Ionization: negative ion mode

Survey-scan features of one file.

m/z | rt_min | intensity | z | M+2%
104.923 | 18.48 | 6.1e0 | - | -
274.874 | 18.49 | 5.1e0 | - | -
406.744 | 18.49 | 4.1e0 | - | -
137.009 | 18.49 | 4.5e1 | - | -
218.866 | 18.49 | 2.3e1 | - | -
178.980 | 18.49 | 1.2e1 | - | -
642.692 | 18.49 | 3.0e0 | - | -
245.797 | 18.49 | 2.0e0 | - | -
178.975 | 18.50 | 7.9e0 | - | -
440.831 | 18.50 | 4.1e0 | - | -
570.715 | 18.51 | 1.5e1 | - | -
134.864 | 18.52 | 4.8e0 | - | -
267.831 | 18.53 | 3.0e0 | - | -
166.917 | 18.53 | 2.0e0 | - | -
482.788 | 18.54 | 4.1e0 | - | -
449.740 | 18.54 | 2.0e0 | - | -
162.895 | 18.54 | 1.8e1 | - | -
162.987 | 18.54 | 1.4e1 | - | -
512.761 | 18.54 | 4.7e0 | - | -
105.943 | 18.55 | 5.1e0 | - | -
715.622 | 18.56 | 2.0e0 | - | -
145.934 | 18.57 | 1.7e1 | - | -
103.917 | 18.57 | 1.3e1 | - | -
164.898 | 18.57 | 8.1e0 | - | -
129.878 | 18.57 | 7.1e0 | - | -
611.122 | 18.57 | 6.1e0 | - | -
525.720 | 18.57 | 5.1e0 | - | -
253.840 | 18.57 | 4.1e0 | - | -
759.545 | 18.57 | 4.1e0 | - | -
262.861 | 18.58 | 2.6e1 | - | -
103.921 | 18.58 | 1.5e1 | - | -
158.896 | 18.58 | 1.0e1 | - | -
115.920 | 18.58 | 5.9e0 | - | -
146.938 | 18.59 | 3.0e1 | - | -
152.897 | 18.59 | 1.6e1 | - | -
687.657 | 18.60 | 4.1e0 | - | -
196.888 | 18.60 | 4.1e0 | - | -
567.701 | 18.60 | 3.0e0 | - | -
654.649 | 18.61 | 5.1e0 | - | -
136.914 | 18.61 | 4.1e0 | - | -
